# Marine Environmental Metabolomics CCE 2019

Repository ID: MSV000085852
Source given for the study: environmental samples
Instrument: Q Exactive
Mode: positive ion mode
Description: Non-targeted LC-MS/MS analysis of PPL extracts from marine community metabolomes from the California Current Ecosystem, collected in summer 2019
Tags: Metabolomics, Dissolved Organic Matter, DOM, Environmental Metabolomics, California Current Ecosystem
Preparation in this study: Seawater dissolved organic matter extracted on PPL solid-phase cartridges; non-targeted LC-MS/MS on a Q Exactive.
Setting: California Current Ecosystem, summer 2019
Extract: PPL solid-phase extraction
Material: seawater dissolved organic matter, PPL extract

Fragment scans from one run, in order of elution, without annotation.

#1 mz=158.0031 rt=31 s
strong (>30%): 125.0027 106.9923 97.0081
medium (5-30%): 78.9977
weak (<5%): 158.0030 111.9686

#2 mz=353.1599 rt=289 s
strong (>30%): 353.1574 335.1505 317.1394 289.1438 271.1329 267.1856
medium (5-30%): 336.1479 335.1127 318.1385 317.1022 307.1557 289.1075 243.1385 243.1012 229.1224 215.1067 201.1275 201.0914 187.1117 173.0962 171.1171 163.0756 161.0963 157.1012 145.1014 121.0652 119.0859 109.0653

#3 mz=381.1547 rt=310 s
strong (>30%): 381.1490 364.1418 363.1413 346.1330 345.1712 345.1337 335.1483 317.1388 303.1235 299.1282 289.1440 281.2222 275.1281 271.1332 257.1169 253.1234 243.1381 229.1224 225.1274 215.1065 187.1118 173.0959 171.1170 157.1013 145.1012 119.0858 109.0651 105.0703

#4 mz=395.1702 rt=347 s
strong (>30%): 395.1670 378.1591 377.1606 360.1514 359.1489 349.1650 332.1559 331.1544 317.1391 313.1437 303.1599 299.1284 289.1436 285.1491 271.1331 267.1385 253.1228 243.1379 229.1224 225.1281 215.1069 187.1115 173.0960 171.1169 159.0806 157.1012 119.0858 107.0860

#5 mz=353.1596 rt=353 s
strong (>30%): 353.1556 336.1509 335.1490 318.1409 317.1750 317.1386 307.1546 293.1389 289.1437 275.1280 271.1333 257.1175 247.1329 243.1378 233.1165 229.1225 215.1069 203.1068 201.1274 187.1117 173.1325 173.0959 161.0959 159.1168 145.1013 133.1014 119.0857 107.0859

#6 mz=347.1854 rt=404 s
strong (>30%): 347.1838 329.1756 329.1388 283.1693 201.1280
medium (5-30%): 311.1645 301.1800 301.1439 287.1642 283.1332 269.1539 255.1367 241.1588 241.1221 229.1222 227.1069 213.1274 201.1119 199.1118 187.1117 185.1325 173.1326 171.1168 157.1011 133.1012 119.0859 107.0859 105.0704

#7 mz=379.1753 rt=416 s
strong (>30%): 379.1733 362.1652 361.2038 361.1642 344.1567 343.1537 333.1702 316.1612 315.1592 301.1441 297.1483 287.1643 283.1335 273.1483 269.1540 255.1380 217.1223 173.0959 171.1169 161.0964 157.1010 151.0755 145.1013 135.0807 119.0859 109.0651 107.0859 81.0705

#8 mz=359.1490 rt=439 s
strong (>30%): 359.1476 341.1754 341.1389 137.0598 81.0705
medium (5-30%): 323.1652 313.1805 313.1438 295.1697 211.1116 203.0704 161.0964 159.0806 147.0808 135.0806 133.1014 131.0858 121.1015 119.0858 109.1012 109.0652 107.0861 105.0704 96.0811 95.0861 95.0496 93.0705 79.0550

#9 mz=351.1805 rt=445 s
strong (>30%): 351.1788 334.1720 333.2063 333.1694 316.1620 315.1589 305.1748 287.1643 273.1488 269.1537 259.1692 255.1383 245.1543 227.1428 213.1272 187.1115 185.1327 171.1169 159.1166 157.1014 145.1016 135.0808 133.1015 121.1015 119.0859 109.0651 107.0860 95.0498

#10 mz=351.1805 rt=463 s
strong (>30%): 351.1789 334.1719 333.2067 333.1702 316.1629 315.1595 305.1753 287.1646 273.1491 269.1543 259.1691 255.1374 189.1277 173.0965 171.1166 159.1172 157.1010 145.1012 133.1011 123.0805 121.1015 119.0858 109.1016 109.0653 107.0859 95.0860 93.0705 81.0706

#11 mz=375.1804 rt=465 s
strong (>30%): 375.1792
medium (5-30%): 357.2105 357.1690 339.1969 339.1582 329.1756 311.1642 297.1486 283.1698 269.1538 255.1387 215.1060 195.1170 183.1164 173.1326 173.0961 157.1010 145.1019 133.1015 131.0859 119.0858 109.0652 107.0861 105.0705 95.0860 95.0497 93.0705 81.0706

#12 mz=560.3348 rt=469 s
strong (>30%): 560.3365
medium (5-30%): 542.3254 486.3006 468.2885 175.1115 159.1180 157.1021 156.1023 149.0966 146.0730 145.1014 137.0602 135.0809 133.1018 131.0861 121.1019 119.0860 111.0439 109.1016 109.0655 107.0862 105.0705 99.0445 95.0860 95.0497 93.0705 81.0705 79.0550

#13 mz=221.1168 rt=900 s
strong (>30%): 221.1153 203.1066 179.1065 175.1118 165.0547 161.0961
medium (5-30%): 203.0708 193.1228 175.0756 163.0760 161.1327 161.0598 157.1019 151.1122 147.1171 147.0812 137.0967 137.0603 133.1015 131.0859 121.1015 119.0861 111.0445 107.0862 105.0704 95.0494 93.0703 83.0497
